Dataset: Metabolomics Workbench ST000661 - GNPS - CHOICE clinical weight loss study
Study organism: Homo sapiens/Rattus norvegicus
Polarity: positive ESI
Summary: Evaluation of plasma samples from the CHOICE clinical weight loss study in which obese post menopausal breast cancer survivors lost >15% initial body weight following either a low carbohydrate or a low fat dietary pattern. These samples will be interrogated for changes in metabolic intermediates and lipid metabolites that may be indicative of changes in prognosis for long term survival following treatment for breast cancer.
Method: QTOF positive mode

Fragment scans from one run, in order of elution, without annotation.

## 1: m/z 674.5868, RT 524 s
[
264.2733(12)
656.6168(9)
674.5848(100)
]

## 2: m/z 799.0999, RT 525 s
[
217.0177(56)
393.0372(3)
409.7495(2)
411.0470(100)
587.0524(19)
605.0731(36)
781.0814(8)
799.1049(17)
]

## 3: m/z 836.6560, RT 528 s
[
184.0760(5)
217.0186(3)
361.2725(8)
476.3874(12)
642.6196(23)
642.6545(2)
653.5912(2)
672.6285(2)
695.6371(9)
776.4102(1)
776.5978(4)
776.6351(2)
777.4628(1)
777.4904(1)
777.5952(4)
801.6804(2)
818.5569(1)
834.0239(1)
836.6440(100)
]

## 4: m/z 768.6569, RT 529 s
[
184.0704(9)
282.2838(18)
389.3077(4)
467.3706(91)
495.4029(100)
495.4476(19)
579.5219(62)
579.5433(40)
627.5270(15)
627.5461(27)
672.6164(33)
672.6393(14)
708.5051(9)
]

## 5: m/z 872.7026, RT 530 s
[
184.0731(14)
195.0384(1)
277.2184(1)
577.5250(1)
578.5141(2)
578.5323(1)
590.4905(2)
615.4902(1)
615.5051(3)
616.4850(2)
616.5085(2)
616.5294(3)
689.5698(1)
710.7043(1)
813.5844(1)
814.6571(2)
851.6968(1)
869.9274(1)
870.0168(1)
872.7102(100)
]

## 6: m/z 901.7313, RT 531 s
[
59.0676(1)
184.0710(1)
195.0347(5)
197.0564(1)
588.4985(2)
600.5144(1)
601.5311(1)
619.4505(1)
645.4762(1)
661.6471(1)
841.5999(1)
842.6028(3)
883.7280(2)
891.7040(3)
898.8760(2)
901.7290(100)
]

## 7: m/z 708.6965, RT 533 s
[
59.0643(16)
264.2682(1)
409.3329(2)
411.3473(3)
437.3631(1)
463.3818(1)
465.3968(1)
491.4065(1)
519.4389(1)
547.4784(1)
575.5034(1)
614.6129(1)
632.6287(5)
650.6451(1)
706.4340(1)
708.6948(100)
]

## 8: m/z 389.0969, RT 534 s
[
116.9685(36)
134.9788(5)
152.9890(3)
195.0362(100)
371.0539(18)
]

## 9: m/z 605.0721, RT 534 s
[
217.0173(100)
411.0435(90)
587.0515(11)
]

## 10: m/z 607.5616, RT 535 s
[
85.1039(2)
116.9703(1)
217.0173(5)
333.2391(1)
413.2691(6)
607.5636(100)
]

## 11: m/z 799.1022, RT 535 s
[
217.0178(53)
393.0356(3)
411.0447(100)
587.0535(11)
605.0729(30)
781.0761(3)
799.1033(12)
]

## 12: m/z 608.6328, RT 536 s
[
97.1075(1)
268.2994(21)
286.3100(6)
340.3599(8)
590.6221(29)
606.7219(2)
608.6293(100)
]

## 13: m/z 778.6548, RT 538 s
[
193.0185(5)
209.0122(2)
221.0479(23)
237.0479(3)
461.2969(9)
467.4098(2)
473.3268(33)
489.3245(3)
575.5186(5)
637.5532(7)
710.3821(7)
710.4062(4)
713.5731(2)
719.5147(3)
725.5896(3)
725.6200(8)
731.5631(3)
741.2474(4)
743.6211(100)
760.6430(8)
761.6240(12)
778.6566(97)
]

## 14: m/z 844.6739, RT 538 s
[
116.9689(6)
184.0716(7)
195.0355(78)
632.6289(5)
650.6423(2)
784.6256(2)
786.5981(4)
827.7091(6)
844.6730(100)
]

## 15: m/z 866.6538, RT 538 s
[
217.0190(8)
672.6261(100)
781.5543(3)
808.5541(2)
]

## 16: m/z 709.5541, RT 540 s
[
59.0646(1)
323.1982(1)
341.2072(5)
411.3429(2)
412.3469(1)
436.3442(3)
437.3643(1)
515.3110(2)
549.4716(1)
550.4865(4)
576.5100(2)
594.5094(1)
604.5117(1)
693.3417(1)
693.3658(1)
707.3196(1)
709.5509(100)
]

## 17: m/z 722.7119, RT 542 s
[
59.0643(13)
278.2841(1)
282.2781(1)
397.2747(1)
398.2826(1)
423.3520(2)
425.3672(1)
451.2162(1)
451.3915(1)
452.2171(1)
533.4402(1)
547.4771(1)
561.4894(1)
575.5312(1)
607.5894(1)
646.6477(4)
664.6533(1)
704.6973(1)
720.4425(1)
722.7107(100)
]

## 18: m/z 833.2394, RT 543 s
[
147.0653(4)
184.0746(11)
207.0327(2)
221.0847(2)
281.0495(4)
282.0420(3)
282.0820(1)
341.0107(2)
342.0169(1)
355.0692(21)
356.0724(16)
416.0345(2)
416.0546(1)
430.0854(2)
503.1076(1)
504.0937(2)
504.1143(4)
620.0062(2)
625.1484(1)
639.1342(3)
833.2411(100)
]

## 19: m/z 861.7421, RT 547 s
[
184.0732(7)
195.0338(12)
550.4875(12)
561.4556(4)
562.4592(5)
563.4720(5)
564.4726(8)
574.5005(5)
575.4998(6)
576.5101(9)
587.4852(7)
588.4708(11)
589.4814(5)
590.4826(5)
602.5219(7)
604.5256(5)
721.4678(3)
801.5784(5)
820.5337(5)
829.6076(3)
844.7086(35)
861.7328(100)
]

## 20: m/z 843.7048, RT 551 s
[
59.0679(1)
184.0734(4)
195.0351(3)
275.2018(1)
277.2177(4)
539.5142(1)
549.4891(9)
561.4573(3)
587.4660(15)
589.4805(6)
589.5009(2)
603.5301(1)
613.5290(1)
615.4984(3)
702.6848(1)
719.5715(1)
723.3379(1)
785.5859(1)
825.4637(1)
825.6033(1)
841.0016(3)
843.7076(100)
]

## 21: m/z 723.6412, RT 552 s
[
59.0621(8)
59.0698(10)
495.2587(11)
551.3293(10)
607.3743(6)
663.4438(13)
663.4747(2)
723.6385(100)
]

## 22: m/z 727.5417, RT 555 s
[
709.5213(5)
727.5446(100)
]

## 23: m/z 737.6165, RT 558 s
[
59.0643(18)
178.9995(16)
432.2892(22)
437.3609(54)
438.3651(84)
439.3761(62)
440.3796(100)
463.3767(60)
464.3827(73)
466.3962(19)
492.4194(21)
522.4571(12)
550.4913(26)
575.5004(26)
576.5025(51)
579.5242(18)
579.5413(16)
604.5382(29)
702.5573(17)
702.5779(49)
702.6178(12)
720.5820(28)
]

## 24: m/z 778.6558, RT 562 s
[
193.0166(2)
209.0099(5)
221.0481(27)
237.0487(4)
239.0530(2)
432.3578(4)
461.2906(2)
461.3148(5)
473.3285(31)
473.3534(4)
489.3207(6)
491.3494(6)
713.5815(9)
725.6119(17)
731.5703(3)
743.6169(100)
744.6866(2)
760.6227(6)
761.6322(9)
778.6556(88)
]

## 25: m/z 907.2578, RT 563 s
[
221.0900(5)
222.0827(4)
281.0450(5)
283.2719(2)
296.1221(3)
341.0205(15)
342.0176(6)
355.0607(2)
355.0828(5)
356.0621(4)
356.0812(5)
430.0876(3)
504.1105(1)
847.0857(8)
905.7426(2)
907.2589(100)
]

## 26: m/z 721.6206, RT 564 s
[
59.0647(10)
451.2203(1)
580.5365(1)
719.3376(1)
721.6226(100)
]

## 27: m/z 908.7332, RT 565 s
[
311.2579(3)
337.2722(1)
339.2860(2)
573.4905(7)
575.5048(1)
587.4626(3)
589.4799(1)
597.4870(37)
597.5340(2)
599.5036(13)
601.5180(11)
611.4711(1)
613.4872(1)
621.4885(2)
623.4914(2)
714.6702(4)
727.5735(1)
873.6869(3)
891.7064(11)
891.7532(1)
908.7282(100)
]

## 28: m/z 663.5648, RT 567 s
[
119.0860(3)
147.1143(10)
161.1356(9)
179.1431(5)
243.2200(4)
277.2180(13)
287.2647(3)
293.2015(5)
295.2252(47)
369.3493(100)
439.1952(13)
439.2137(8)
495.2736(38)
551.3144(14)
551.3318(11)
607.3894(46)
661.3260(2)
]

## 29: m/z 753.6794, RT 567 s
[
59.0630(57)
59.0719(21)
59.0795(21)
151.0737(23)
270.2484(30)
295.0353(47)
685.5602(48)
735.4938(100)
]

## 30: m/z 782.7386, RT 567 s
[
184.0722(100)
236.2379(5)
264.2675(10)
502.4847(3)
502.5049(9)
523.4813(3)
551.4997(4)
599.4960(9)
723.4883(21)
747.6288(4)
782.7385(67)
]

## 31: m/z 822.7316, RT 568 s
[
184.0740(7)
541.4193(2)
542.4834(1)
787.6385(1)
787.6786(2)
804.4246(2)
804.5306(3)
804.7646(3)
805.6793(3)
820.1065(2)
822.7281(100)
]

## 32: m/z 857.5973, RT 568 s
[
184.0753(11)
195.0353(100)
217.0290(3)
237.0808(3)
599.5071(12)
601.5016(10)
601.5276(2)
762.5106(8)
774.5530(20)
792.5582(11)
797.4683(3)
854.8614(6)
]

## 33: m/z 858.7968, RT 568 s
[
184.0743(3)
195.0365(6)
313.2778(3)
547.4704(100)
547.7766(2)
549.4869(92)
561.4532(2)
571.4641(3)
573.4844(6)
575.5018(28)
585.4430(4)
587.4569(4)
602.5242(3)
613.4818(4)
793.5573(2)
823.6737(6)
841.6924(32)
]

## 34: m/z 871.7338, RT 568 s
[
195.0365(2)
277.2173(7)
491.3758(1)
547.4680(2)
549.5026(1)
562.4847(1)
575.5013(1)
577.5172(13)
589.4834(16)
589.5322(1)
615.4964(29)
868.8959(1)
871.7333(100)
]

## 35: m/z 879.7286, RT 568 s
[
59.0620(1)
184.0719(5)
185.0742(1)
285.2278(3)
451.2163(2)
574.4983(1)
575.5114(1)
576.5101(1)
577.5181(2)
597.4780(1)
597.5090(2)
625.5109(1)
685.4280(7)
685.5583(10)
794.6285(4)
819.4410(2)
876.9269(1)
879.7264(100)
]

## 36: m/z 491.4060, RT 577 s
[
195.0271(5)
195.0389(5)
491.4090(100)
]

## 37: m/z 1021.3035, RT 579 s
[
59.0628(2)
633.1708(13)
633.2924(4)
827.0024(3)
827.2155(2)
1021.3014(100)
]

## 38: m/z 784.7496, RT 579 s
[
184.0728(26)
185.0791(1)
236.2368(3)
262.2551(2)
264.2693(11)
500.4839(1)
502.4948(11)
528.5108(2)
528.5386(2)
725.5040(2)
782.1354(2)
784.7523(100)
]

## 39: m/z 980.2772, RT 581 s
[
147.0632(1)
184.0815(2)
207.0293(1)
221.0801(3)
221.0910(1)
266.9941(3)
281.0487(8)
341.0181(4)
355.0684(6)
415.0300(4)
429.0935(13)
503.1062(12)
963.2519(4)
980.2739(100)
]

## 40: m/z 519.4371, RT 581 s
[
83.0883(7)
195.0392(11)
209.1933(4)
281.0466(13)
372.9661(5)
415.0735(11)
519.4344(100)
]

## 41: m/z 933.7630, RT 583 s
[
59.0656(5)
357.1598(1)
359.1272(1)
599.5005(2)
848.6824(33)
873.5771(2)
916.7007(2)
921.7002(3)
930.8223(2)
933.7646(100)
]

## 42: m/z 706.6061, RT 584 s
[
135.1189(2)
147.1173(10)
149.1305(3)
159.1137(2)
175.1470(4)
179.1769(2)
184.0764(3)
187.1521(4)
243.2047(3)
255.2142(2)
257.2221(2)
303.2244(3)
339.3043(2)
367.3349(46)
369.3480(70)
385.3409(31)
385.3728(5)
629.5181(7)
629.5465(7)
689.6096(4)
706.6113(100)
]

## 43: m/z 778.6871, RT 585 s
[
221.0473(10)
461.2916(4)
473.3275(14)
479.4103(8)
481.4241(8)
505.4242(8)
507.4398(6)
519.4402(7)
521.4577(6)
522.5204(12)
535.4706(4)
540.5309(4)
549.4882(5)
561.4863(4)
563.5002(11)
575.5013(3)
577.5175(9)
725.6060(5)
743.6182(44)
760.7522(5)
761.6332(6)
778.6844(100)
]

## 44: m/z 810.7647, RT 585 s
[
184.0732(100)
264.2669(10)
508.4475(5)
523.4703(12)
530.4261(3)
530.5336(8)
537.4424(9)
549.4856(12)
551.5045(13)
556.4377(3)
627.5311(4)
751.5292(5)
792.7574(6)
808.0336(5)
810.7626(78)
]

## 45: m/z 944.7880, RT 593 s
[
293.2255(2)
311.2375(4)
337.2753(5)
597.4857(10)
599.5021(100)
601.5140(2)
623.5032(8)
625.5165(2)
647.5024(46)
649.5161(4)
927.7413(25)
941.7659(2)
]

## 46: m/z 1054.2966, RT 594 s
[
184.0729(1)
207.0338(1)
221.0844(5)
225.0484(1)
239.0974(1)
281.0507(8)
295.1010(2)
341.0131(1)
341.0251(2)
355.0712(10)
369.1190(2)
415.0296(2)
429.0861(9)
489.0517(1)
503.1114(6)
577.1323(4)
799.1909(1)
860.0089(6)
874.6902(1)
1037.2338(1)
1037.3042(3)
1054.2961(100)
]

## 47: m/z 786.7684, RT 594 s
[
184.0736(100)
185.0759(5)
236.2363(3)
264.2654(11)
502.4906(4)
506.5280(5)
530.5345(5)
786.7650(60)
]

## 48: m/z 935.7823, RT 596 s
[
59.0646(7)
850.6923(84)
875.7034(4)
877.7072(3)
935.7755(100)
]

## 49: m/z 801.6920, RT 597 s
[
109.1006(1)
159.1183(1)
184.0745(10)
261.2218(3)
279.2796(1)
285.2410(1)
313.2738(3)
471.4295(4)
521.4623(2)
523.4725(10)
545.4330(2)
545.4598(8)
545.5526(1)
573.4854(8)
603.5113(1)
783.6768(12)
801.6943(100)
]

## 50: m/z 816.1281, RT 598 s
[
184.0748(12)
324.9160(19)
427.0101(18)
427.0194(21)
428.0189(69)
519.9350(3)
532.5354(3)
603.0335(48)
604.0313(100)
621.0380(40)
622.0419(94)
798.0586(78)
]

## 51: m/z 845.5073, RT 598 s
[
261.2206(5)
263.2366(5)
545.4526(24)
546.4589(10)
547.4687(100)
548.4737(48)
549.4846(45)
550.4866(21)
571.4683(36)
572.4718(15)
573.4847(74)
574.4893(42)
575.5009(17)
576.5083(7)
599.5004(58)
600.5078(35)
601.5175(13)
602.5165(5)
809.6996(6)
827.7042(28)
828.7135(37)
843.0576(4)
]

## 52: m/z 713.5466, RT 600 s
[
151.0751(1)
197.0829(41)
615.4945(12)
713.5491(100)
]

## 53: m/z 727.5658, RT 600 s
[
197.0822(16)
475.4381(6)
727.5728(100)
]

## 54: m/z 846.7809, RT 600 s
[
261.2224(7)
545.4526(7)
546.4587(24)
547.4642(45)
548.4749(53)
549.4821(96)
550.4894(83)
551.4934(84)
571.4700(13)
572.4735(57)
573.4802(100)
574.4911(63)
575.4946(85)
576.5060(19)
577.5079(33)
600.5047(23)
601.5118(41)
602.5212(17)
603.5242(25)
811.7064(17)
829.7179(84)
844.0533(7)
]

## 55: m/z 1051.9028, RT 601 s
[
184.0731(15)
195.0350(2)
623.4902(1)
645.4845(2)
645.5162(1)
767.6504(1)
769.6473(2)
795.6893(3)
925.7230(20)
1000.8182(1)
1033.9384(1)
1048.5690(1)
1051.9110(100)
]

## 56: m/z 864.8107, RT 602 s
[
197.0818(7)
236.2381(4)
262.2527(10)
535.4720(9)
547.4714(3)
549.4896(17)
550.5585(3)
551.4993(4)
561.4921(7)
565.4800(8)
573.4877(6)
575.4968(13)
576.5053(4)
577.5177(100)
584.5757(8)
591.4940(6)
603.5253(5)
608.5919(3)
847.7725(4)
861.9735(6)
862.0108(4)
864.8062(73)
]

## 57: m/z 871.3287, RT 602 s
[
243.2114(3)
261.2212(6)
263.2353(3)
313.2733(3)
337.2730(4)
571.4709(17)
573.4851(100)
574.4868(5)
575.5001(82)
576.5075(4)
577.5153(3)
597.4864(62)
598.4897(4)
599.5006(47)
600.5024(2)
601.5121(11)
835.7126(7)
853.7237(53)
854.7328(5)
]

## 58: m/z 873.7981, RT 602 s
[
261.2209(4)
262.2247(4)
263.2325(4)
572.4752(7)
573.4803(24)
574.4874(55)
575.4941(89)
576.4997(100)
577.5087(64)
578.5107(49)
597.4857(5)
598.4901(25)
599.4921(60)
600.4967(66)
601.5074(35)
602.5104(36)
603.5239(6)
604.5259(7)
838.7252(13)
855.7340(5)
856.7353(96)
870.9764(4)
]

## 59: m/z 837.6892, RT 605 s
[
121.1001(1)
135.1185(2)
149.1322(1)
237.2227(3)
239.2391(2)
265.2524(3)
313.2685(2)
339.2915(3)
521.4539(36)
523.4646(10)
547.4692(36)
549.4836(54)
557.4406(2)
573.6897(2)
575.5023(33)
577.5143(13)
603.5244(5)
837.6887(100)
]

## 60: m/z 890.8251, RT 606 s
[
575.5004(69)
577.5170(95)
587.4944(3)
591.4997(8)
601.5201(7)
603.5321(100)
608.5961(3)
610.4863(8)
610.5927(4)
617.5101(6)
872.8340(4)
873.7532(10)
879.7301(4)
]

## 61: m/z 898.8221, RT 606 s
[
339.2862(5)
550.4887(7)
551.4899(6)
574.4937(5)
575.4962(12)
576.5052(19)
577.5056(22)
597.4844(12)
598.4881(47)
599.4962(76)
600.5042(71)
601.5101(97)
602.5204(54)
603.5229(70)
604.5341(5)
605.5373(5)
624.5054(8)
625.5092(13)
626.5222(8)
627.5242(11)
863.7406(11)
881.7473(100)
]

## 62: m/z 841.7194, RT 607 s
[
261.2199(2)
264.2731(1)
265.2728(3)
311.2658(2)
521.4628(3)
543.4254(1)
547.4710(3)
563.4978(5)
563.5266(2)
569.4780(1)
571.4675(2)
573.4824(2)
575.5134(3)
585.4841(2)
585.5072(1)
597.4828(2)
599.5045(9)
601.5186(1)
823.7164(6)
825.6917(34)
839.0856(2)
841.7242(100)
]

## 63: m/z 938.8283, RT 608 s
[
59.0635(24)
59.0730(7)
481.3911(6)
491.3584(4)
493.3914(5)
497.3868(8)
601.5193(4)
623.5170(4)
644.5829(4)
762.6512(5)
825.7030(7)
851.0149(5)
851.7146(5)
852.7482(5)
853.7186(100)
920.8258(12)
920.8542(11)
921.7500(5)
921.7750(9)
]
